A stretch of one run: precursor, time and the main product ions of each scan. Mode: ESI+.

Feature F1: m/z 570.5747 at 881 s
strong (>30%): 284.295 552.535 266.285
medium (5-30%): 553.537 534.527 285.298 302.309 268.265 267.290 109.103 254.287 554.540 535.526 326.311 308.297 251.241 123.118 310.277 516.519
weak (<5%): 299.317 233.225 536.536

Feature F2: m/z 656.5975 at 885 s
strong (>30%): 282.282 375.252
medium (5-30%): 283.284 639.537 264.267 638.555 376.253 247.163 303.221 149.131 207.107
weak (<5%): 284.290 621.501 254.278 319.290 153.127 135.115 609.526

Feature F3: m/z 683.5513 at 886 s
strong (>30%): 401.266 681.505 402.273
medium (5-30%): 321.242 621.479 385.266 625.506 303.264 323.254 324.260 322.240 401.216 135.114 575.493 403.282 187.148 179.070

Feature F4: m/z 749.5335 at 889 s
strong (>30%): 681.508 401.266 682.511 709.380
medium (5-30%): 683.512 710.394 402.271 681.445 620.472 148.997 625.464 711.389 402.242 712.377 671.952

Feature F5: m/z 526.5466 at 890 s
strong (>30%): 284.293 508.507 242.249 266.287 509.510
medium (5-30%): 270.281 267.285 285.301 254.285 256.268 490.493 252.270 510.517 95.084 243.252 193.203 302.309 109.104 238.253 491.491
weak (<5%): 97.098 508.429

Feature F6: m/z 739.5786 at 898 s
strong (>30%): 377.265 606.505
medium (5-30%): 345.237 263.177 364.224 616.446

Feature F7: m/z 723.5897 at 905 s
strong (>30%): 445.296
medium (5-30%): 361.272 446.287 597.478 685.438 421.266 268.103 702.468 663.542

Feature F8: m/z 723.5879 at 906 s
strong (>30%): 445.292 361.273 446.298
medium (5-30%): 663.527 337.257 597.454 117.089 323.144
weak (<5%): 721.512 161.131 447.305 599.527

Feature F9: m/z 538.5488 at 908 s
strong (>30%): 264.271
medium (5-30%): 265.272 282.276 252.271 256.260 236.240 283.272 520.511 208.206 312.298
weak (<5%): 135.117 284.313 121.100 82.056 253.260 369.111

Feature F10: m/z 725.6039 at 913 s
strong (>30%): 686.437 303.261 723.537 685.433

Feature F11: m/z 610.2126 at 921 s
strong (>30%): 355.069 239.095 299.062 285.007 356.069 167.056
medium (5-30%): 418.998 286.011 225.043 281.055 268.983 373.086 303.019 415.032 300.059 419.986 344.983 357.067 241.095 400.980 362.981 149.042

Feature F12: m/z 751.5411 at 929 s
strong (>30%): 683.523 401.266 684.525
medium (5-30%): 402.270 685.530 403.276 709.375 401.219 711.375
weak (<5%): 623.508 163.135

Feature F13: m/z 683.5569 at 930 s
strong (>30%): 401.266
medium (5-30%): 402.274 403.275
weak (<5%): 401.209 125.023

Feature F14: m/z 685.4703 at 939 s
strong (>30%): 402.271 158.966 548.354 320.191 683.520 181.077

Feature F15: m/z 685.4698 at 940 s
strong (>30%): 683.504 401.269 620.430 629.364

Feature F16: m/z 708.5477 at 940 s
strong (>30%): 495.266 551.331 607.390 663.450 552.333 608.396
medium (5-30%): 664.456 496.270 439.206 553.334 609.399 665.463 497.276

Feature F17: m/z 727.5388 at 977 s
strong (>30%): 659.520 377.266 660.523
medium (5-30%): 685.437 378.270 661.530 135.118 619.476 597.486 686.424 287.196

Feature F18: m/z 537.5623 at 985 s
strong (>30%): 282.279
medium (5-30%): 299.307 281.296 283.283 300.309 311.291 284.289 256.267 311.261
weak (<5%): 282.232

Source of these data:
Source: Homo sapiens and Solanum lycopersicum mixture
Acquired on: maXis
Preparation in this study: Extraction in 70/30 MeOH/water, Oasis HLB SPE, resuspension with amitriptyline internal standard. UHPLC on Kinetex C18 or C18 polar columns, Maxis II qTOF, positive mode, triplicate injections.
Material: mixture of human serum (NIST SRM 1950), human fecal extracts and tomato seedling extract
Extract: 70/30 methanol/water, SPE Oasis HLB
Serum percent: 0
Dataset: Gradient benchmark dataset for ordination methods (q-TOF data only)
